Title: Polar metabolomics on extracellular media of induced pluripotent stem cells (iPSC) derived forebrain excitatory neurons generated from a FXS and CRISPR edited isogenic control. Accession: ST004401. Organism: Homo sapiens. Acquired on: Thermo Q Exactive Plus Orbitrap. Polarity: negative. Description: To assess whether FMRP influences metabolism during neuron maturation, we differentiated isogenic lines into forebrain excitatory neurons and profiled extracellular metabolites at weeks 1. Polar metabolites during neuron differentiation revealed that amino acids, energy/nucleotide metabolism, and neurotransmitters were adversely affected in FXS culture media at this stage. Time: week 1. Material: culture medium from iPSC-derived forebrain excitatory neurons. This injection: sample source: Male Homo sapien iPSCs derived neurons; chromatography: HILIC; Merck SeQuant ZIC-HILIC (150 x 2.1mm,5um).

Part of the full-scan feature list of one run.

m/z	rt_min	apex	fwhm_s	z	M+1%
173.957	12.76	4.0e4	64	-	-
176.057	12.78	5.5e4	57	-	-
126.055	12.81	1.6e5	83	-	-
213.186	12.81	3.2e4	54	-	-
105.935	12.85	1.1e5	107	-	-
199.133	12.85	3.4e4	20	-	-
169.051	12.88	6.6e4	10	-	-
217.073	12.88	4.7e4	17	-	-
219.088	12.88	4.0e4	23	-	-
147.055	12.88	3.7e4	36	-	-
186.067	12.88	3.6e4	6	-	-
131.043	12.88	2.9e4	13	-	-
207.088	12.90	3.7e4	35	-	-
98.023	12.93	2.3e5	78	-	-
159.030	12.93	7.3e4	25	-	-
176.046	12.93	6.2e4	17	-	-
104.024	12.93	5.3e4	22	-	-
107.037	12.93	5.3e4	7	-	-
189.041	12.93	4.8e4	7	-	-
187.073	12.93	3.7e4	6	-	-
172.070	12.93	3.6e4	9	-	-
123.030	12.93	3.3e4	16	-	-
215.093	12.93	3.3e4	23	-	-
108.032	12.93	3.1e4	9	-	-
164.065	12.93	3.1e4	10	-	-
262.908	12.93	3.1e4	20	-	-
141.066	12.93	3.0e4	9	-	-
181.051	12.93	3.0e4	6	-	-
196.935	12.95	3.7e4	27	-	-
144.019	12.95	3.5e4	16	-	-
258.100	12.95	2.9e4	9	-	-
121.028	12.98	2.0e5	88	-	-
125.899	12.98	4.2e4	12	-	-
114.935	13.00	4.9e4	98	-	-
140.046	13.02	5.9e4	6	-	-
84.019	13.02	3.9e4	6	-	-
111.019	13.05	2.3e5	6	-	-
94.003	13.05	9.7e4	6	-	-
117.020	13.05	9.6e4	4	-	-
135.030	13.05	7.5e4	4	-	-
162.078	13.05	6.0e4	6	-	-
165.077	13.05	4.9e4	29	-	-
76.003	13.05	4.9e4	6	-	-
190.062	13.05	4.9e4	30	-	-
79.029	13.05	4.6e4	4	-	-
149.054	13.05	4.4e4	4	-	-
117.045	13.05	3.7e4	14	-	-
115.014	13.05	3.4e4	6	-	-
78.966	13.05	3.2e4	9	-	-
227.105	13.05	3.1e4	4	-	-
110.071	13.07	3.0e4	14	-	-
341.043	13.07	3.0e4	29	-	-
191.019	13.07	2.8e4	7	-	-
341.192	13.10	4.3e4	22	1	20
117.019	13.12	1.2e5	6	-	-
228.089	13.12	1.1e5	6	-	-
211.073	13.12	8.6e4	30	-	-
151.061	13.12	8.1e4	30	-	-
230.105	13.12	8.0e4	6	-	-
199.073	13.12	8.0e4	42	-	-
94.040	13.12	6.3e4	12	-	-
149.035	13.12	6.0e4	39	-	-
229.084	13.12	5.9e4	6	-	-
119.035	13.12	5.5e4	10	-	-
230.068	13.12	5.3e4	4	-	-
215.093	13.12	4.8e4	6	-	-
239.040	13.12	4.6e4	22	-	-
257.116	13.12	4.6e4	3	-	-
180.077	13.12	4.6e4	12	-	-
246.100	13.12	4.4e4	6	-	-
158.126	13.12	4.1e4	177	-	-
227.068	13.12	3.7e4	6	-	-
238.084	13.12	3.5e4	3	-	-
281.116	13.12	3.5e4	5	-	-
273.111	13.12	3.4e4	6	-	-
226.109	13.12	3.3e4	12	-	-
407.145	13.12	3.1e4	17	-	-
249.089	13.12	2.9e4	9	-	-
266.116	13.12	2.8e4	6	-	-
347.216	13.12	3.4e4	14	-	-
156.077	13.14	1.3e5	23	-	-
147.030	13.14	1.1e5	39	-	-
193.035	13.14	9.4e4	29	-	-
110.043	13.14	7.1e4	39	-	-
253.077	13.14	5.9e4	29	-	-
218.068	13.14	5.5e4	38	-	-
165.040	13.14	4.3e4	64	-	-
151.075	13.14	4.1e4	103	-	-
370.202	13.14	3.9e4	14	-	-
141.030	13.14	3.2e4	9	-	-
192.077	13.14	2.8e4	9	-	-
179.124	13.17	1.4e5	22	-	-
235.079	13.17	1.4e5	29	-	-
154.946	13.17	1.2e5	142	-	-
213.084	13.17	6.5e4	27	-	-
165.018	13.17	4.0e4	17	-	-
384.193	13.17	3.9e4	19	1	13
220.101	13.17	3.5e4	3	-	-
187.097	13.17	3.3e4	20	-	-
192.102	13.17	3.1e4	14	-	-
335.027	13.17	3.2e4	31	-	-
258.082	13.19	1.6e5	19	-	-
178.059	13.19	1.5e5	26	-	-
263.125	13.19	1.1e5	23	1	14
293.063	13.19	5.9e4	22	-	-
391.180	13.19	5.7e4	20	1	22
269.055	13.19	4.1e4	26	-	-
341.109	13.19	3.4e4	27	-	-
241.092	13.20	2.8e4	19	-	-
174.101	13.22	5.8e4	23	-	-
125.899	13.22	4.0e4	12	-	-
295.034	13.22	3.0e4	25	-	-
220.084	13.24	4.2e4	7	-	-
229.062	13.26	9.0e4	25	-	-
301.051	13.26	5.7e4	33	-	-
211.097	13.26	4.2e4	25	-	-
156.894	13.26	3.7e4	22	-	-
213.186	13.26	3.5e4	19	-	-
93.008	13.29	2.5e5	41	-	-
158.046	13.29	1.5e5	41	-	-
139.050	13.29	1.1e5	29	-	-
117.019	13.29	1.1e5	6	-	-
138.030	13.29	1.0e5	35	-	-
159.030	13.29	1.0e5	28	-	-
134.071	13.29	1.0e5	36	-	-
143.035	13.29	8.1e4	16	-	-
135.067	13.29	7.8e4	42	-	-
170.046	13.29	6.9e4	29	-	-
241.084	13.29	6.9e4	7	-	-
232.084	13.29	6.8e4	6	-	-
177.041	13.29	6.2e4	42	-	-
153.030	13.29	5.5e4	16	-	-
188.093	13.29	5.3e4	39	-	-
100.003	13.29	5.1e4	41	-	-
240.089	13.29	5.0e4	13	-	-
223.073	13.29	5.0e4	10	-	-
144.019	13.29	5.0e4	10	-	-
215.093	13.29	4.7e4	28	-	-
112.050	13.29	4.4e4	36	-	-
186.067	13.29	4.4e4	7	-	-
141.066	13.29	4.3e4	16	-	-
230.068	13.29	4.2e4	3	-	-
93.045	13.29	4.0e4	27	-	-
127.014	13.29	3.9e4	9	-	-
269.116	13.29	3.6e4	16	-	-
239.068	13.29	3.5e4	3	-	-
264.101	13.29	3.5e4	20	-	-
72.992	13.29	3.0e4	13	-	-
229.073	13.29	3.0e4	7	-	-
111.019	13.31	2.4e5	36	-	-
166.061	13.31	1.1e5	41	-	-
176.057	13.31	6.2e4	33	-	-
98.035	13.31	5.9e4	26	-	-
180.077	13.31	4.7e4	12	-	-
181.051	13.31	4.0e4	25	-	-
71.012	13.31	4.0e4	26	-	-
172.070	13.31	3.8e4	22	-	-
182.056	13.31	3.0e4	9	-	-
155.045	13.31	3.0e4	10	-	-
121.028	13.34	2.3e5	30	-	-
117.020	13.34	1.1e5	10	-	-
174.041	13.36	3.1e4	10	-	-
139.006	13.36	2.9e4	20	-	-
219.088	13.38	4.1e4	13	-	-
160.892	13.41	3.3e4	38	-	-
125.899	13.43	4.3e4	16	-	-
72.008	13.43	3.1e4	51	-	-
112.984	13.43	3.0e4	14	-	-
107.933	13.46	5.4e4	114	-	-
135.970	13.46	3.2e4	35	-	-
117.055	13.48	3.3e4	33	-	-
167.107	13.51	3.2e4	28	-	-
86.939	13.51	2.8e4	7	-	-
84.019	13.53	3.9e4	10	-	-
94.040	13.53	3.8e4	16	-	-
164.065	13.53	3.5e4	9	-	-
74.023	13.55	1.8e5	45	-	-
74.992	13.55	1.6e5	58	-	-
112.050	13.55	3.6e4	10	-	-
96.959	13.55	3.0e4	10	-	-
110.071	13.55	2.9e4	20	-	-
75.993	13.55	2.8e4	42	-	-
94.003	13.58	9.0e4	12	-	-
151.039	13.58	4.8e4	87	-	-
79.029	13.58	4.2e4	13	-	-
97.003	13.58	4.2e4	9	-	-
125.899	13.58	3.8e4	12	-	-
119.035	13.58	3.6e4	19	-	-
141.030	13.58	3.6e4	12	-	-
197.083	13.58	3.1e4	6	-	-
164.939	13.58	3.0e4	13	-	-
93.045	13.58	3.0e4	12	-	-
89.013	13.60	9.1e4	35	-	-
117.020	13.60	8.1e4	13	-	-
169.051	13.60	7.7e4	38	-	-
155.035	13.60	7.2e4	26	-	-
172.051	13.60	5.9e4	39	-	-
118.004	13.60	4.1e4	10	-	-
219.088	13.60	3.5e4	7	-	-
207.088	13.60	3.4e4	19	-	-
189.041	13.60	3.4e4	26	-	-
187.073	13.60	3.3e4	14	-	-
160.070	13.60	3.2e4	20	-	-
122.054	13.63	3.0e4	10	-	-
83.013	13.63	3.0e4	17	-	-
112.936	13.67	3.3e4	10	-	-
213.186	13.67	3.2e4	23	-	-
125.899	13.72	3.4e4	7	-	-
192.919	13.72	3.2e4	20	-	-
132.983	13.72	3.0e4	39	-	-
185.118	13.77	3.3e4	51	-	-
151.061	13.80	6.5e4	7	-	-
104.024	13.80	6.4e4	15	-	-
190.062	13.80	4.8e4	12	-	-
170.046	13.80	4.0e4	10	-	-
188.093	13.80	4.0e4	10	-	-
155.045	13.80	3.9e4	12	-	-
220.084	13.80	3.9e4	4	-	-
165.041	13.80	3.8e4	17	-	-
149.054	13.80	3.3e4	15	-	-
74.023	13.82	1.6e5	7	-	-
226.073	13.82	6.3e4	4	-	-
146.054	13.82	6.2e4	12	-	-
172.051	13.82	5.5e4	10	-	-
155.035	13.82	4.9e4	7	-	-
207.088	13.82	3.7e4	7	-	-
146.046	13.82	3.7e4	10	-	-
218.068	13.82	3.6e4	10	-	-
158.054	13.82	3.5e4	7	-	-
123.030	13.82	3.2e4	16	-	-
231.089	13.82	3.1e4	4	-	-
174.041	13.82	3.0e4	7	-	-
126.019	13.84	3.1e4	17	-	-
135.944	13.87	3.5e4	60	-	-
162.959	13.89	1.3e5	41	-	-
94.003	13.92	7.5e4	33	-	-
118.004	13.92	4.0e4	15	-	-
213.186	13.92	3.5e4	39	-	-
115.014	13.92	3.1e4	7	-	-
187.073	14.01	3.7e4	20	-	-
192.919	14.04	3.2e4	13	-	-
83.012	14.04	2.9e4	20	-	-
117.020	14.09	1.0e5	15	-	-
134.071	14.09	7.5e4	20	-	-
79.029	14.09	5.3e4	28	-	-
218.104	14.09	3.9e4	15	-	-
172.070	14.09	3.9e4	15	-	-
72.992	14.09	3.7e4	28	-	-
115.050	14.09	3.4e4	13	-	-
187.097	14.09	3.3e4	28	-	-
227.107	14.09	2.9e4	12	-	-
96.959	14.09	2.9e4	29	-	-
188.093	14.11	4.3e4	10	-	-
165.018	14.11	3.7e4	44	-	-
100.003	14.11	3.6e4	33	-	-
131.043	14.11	3.3e4	12	-	-
220.084	14.13	4.1e4	7	-	-
156.942	14.16	1.4e5	54	-	-
76.003	14.26	3.2e4	9	-	-
141.030	14.26	3.2e4	15	-	-
128.034	14.28	1.9e5	73	-	-
143.035	14.28	5.3e4	9	-	-
188.093	14.28	3.7e4	7	-	-
116.923	14.28	3.1e4	7	-	-
141.091	14.28	2.8e4	35	-	-
170.046	14.30	5.5e4	12	-	-
212.057	14.30	4.8e4	17	-	-
189.041	14.30	3.8e4	20	-	-
104.034	14.33	3.5e4	25	-	-
199.133	14.35	3.5e4	57	-	-
163.039	14.35	3.3e4	100	-	-
134.071	14.38	1.1e5	13	-	-
242.068	14.38	3.8e4	7	-	-
227.068	14.38	3.8e4	6	-	-
119.035	14.38	3.6e4	13	-	-
95.060	14.38	3.5e4	6	-	-
99.008	14.38	3.3e4	15	-	-
231.088	14.38	3.2e4	16	-	-
116.931	14.38	3.0e4	13	-	-
221.068	14.38	3.3e4	6	-	-
117.020	14.40	1.4e5	6	-	-
79.029	14.40	6.7e4	7	-	-
126.019	14.40	4.7e4	7	-	-
117.045	14.40	4.4e4	23	-	-
126.030	14.40	4.2e4	19	-	-
127.014	14.40	4.2e4	6	-	-
93.045	14.40	4.2e4	6	-	-
201.089	14.40	4.1e4	7	-	-
178.073	14.40	3.7e4	19	-	-
72.992	14.40	3.2e4	9	-	-
231.100	14.40	3.1e4	12	-	-
135.050	14.40	2.9e4	9	-	-
107.049	14.40	2.8e4	9	-	-
118.008	14.42	3.3e4	41	-	-
117.055	14.47	4.2e4	78	-	-
72.008	14.47	3.9e4	60	-	-
116.932	14.47	3.7e4	6	-	-
98.023	14.52	2.0e5	4	-	-
165.074	14.52	4.0e4	138	-	-
188.046	14.52	3.9e4	10	-	-
135.038	14.52	3.9e4	20	-	-
222.078	14.52	3.6e4	3	-	-
110.071	14.52	3.5e4	7	-	-
154.946	14.52	3.3e4	20	-	-
172.976	14.52	3.2e4	20	-	-
91.930	14.57	2.9e4	7	-	-
165.018	14.59	3.0e4	16	-	-
117.020	14.62	1.3e5	6	-	-
216.853	14.62	3.2e4	6	-	-
196.909	14.62	3.0e4	7	-	-
156.066	14.62	2.9e4	28	-	-
159.893	14.64	2.9e4	22	-	-
132.983	14.64	2.8e4	23	-	-
128.071	14.67	4.0e4	17	-	-
95.060	14.69	3.9e4	22	-	-
140.977	14.69	3.5e4	81	-	-
136.039	14.69	3.3e4	16	-	-
195.067	14.69	3.1e4	7	-	-
117.019	14.72	1.6e5	6	-	-
225.089	14.72	1.1e5	6	-	-
226.073	14.72	9.1e4	4	-	-
237.089	14.72	8.9e4	10	-	-
199.073	14.72	8.1e4	30	-	-
148.062	14.72	7.6e4	19	-	-
218.068	14.72	7.6e4	17	-	-
146.046	14.72	6.9e4	15	-	-
242.105	14.72	6.6e4	10	-	-
108.032	14.72	5.8e4	26	-	-
158.054	14.72	5.4e4	15	-	-
197.083	14.72	4.9e4	15	-	-
163.050	14.72	4.8e4	32	-	-
201.089	14.72	4.5e4	17	-	-
172.070	14.72	4.5e4	22	-	-
197.057	14.72	4.4e4	15	-	-
258.100	14.72	4.3e4	5	-	-
181.051	14.72	4.2e4	9	-	-
153.066	14.72	4.1e4	9	-	-
176.065	14.72	4.0e4	9	-	-
234.100	14.72	4.0e4	9	-	-
167.045	14.72	3.9e4	17	-	-
282.111	14.72	3.7e4	19	-	-
160.892	14.72	3.4e4	17	-	-
257.079	14.72	3.4e4	6	-	-
226.109	14.72	3.2e4	9	-	-
231.100	14.72	3.1e4	10	-	-
181.072	14.72	3.1e4	13	-	-
249.089	14.72	3.1e4	10	-	-
240.100	14.72	3.0e4	6	-	-
242.068	14.72	2.9e4	9	-	-
124.014	14.72	2.8e4	9	-	-
144.066	14.76	4.0e4	19	-	-
200.173	14.76	4.0e4	119	-	-
196.909	14.76	3.4e4	10	-	-
206.046	14.76	3.3e4	12	-	-
219.175	14.76	2.9e4	12	-	-
117.019	14.79	1.9e5	6	-	-
228.089	14.79	1.6e5	3	1	14
134.071	14.79	1.4e5	19	-	-
135.019	14.79	1.4e5	15	-	-
135.067	14.79	1.1e5	15	-	-
104.024	14.79	1.1e5	15	-	-
230.105	14.79	1.0e5	3	-	-
84.019	14.79	9.9e4	10	-	-
118.003	14.79	9.8e4	16	-	-
98.035	14.79	9.6e4	23	-	-
100.003	14.79	9.5e4	6	-	-
94.040	14.79	9.1e4	13	-	-
180.077	14.79	8.2e4	15	-	-
232.084	14.79	8.1e4	4	-	-
97.003	14.79	7.9e4	10	-	-
123.030	14.79	7.7e4	9	-	-
168.041	14.79	7.3e4	13	-	-
207.088	14.79	7.2e4	15	-	-
182.046	14.79	7.2e4	16	-	-
76.003	14.79	6.7e4	19	-	-
246.100	14.79	6.7e4	3	-	-
174.041	14.79	6.6e4	15	-	-
126.030	14.79	6.5e4	19	-	-
144.019	14.79	6.2e4	17	-	-
115.014	14.79	6.1e4	12	-	-
218.104	14.79	5.6e4	65	-	-
119.035	14.79	5.5e4	7	-	-
182.056	14.79	5.4e4	12	-	-
269.116	14.79	5.3e4	3	-	-
164.065	14.79	5.1e4	4	-	-
227.068	14.79	5.0e4	3	-	-
231.100	14.79	4.8e4	4	-	-
192.077	14.79	4.6e4	19	-	-
180.041	14.79	4.6e4	17	-	-
107.060	14.79	4.5e4	7	-	-
186.041	14.79	4.3e4	6	-	-
112.003	14.79	4.3e4	7	-	-
121.003	14.79	4.3e4	6	-	-
141.066	14.79	4.3e4	46	-	-
168.077	14.79	4.2e4	7	-	-
174.030	14.79	4.2e4	7	-	-
188.082	14.79	4.2e4	6	-	-
264.100	14.79	4.2e4	3	-	-
72.992	14.79	4.1e4	13	-	-
149.082	14.79	4.1e4	6	-	-
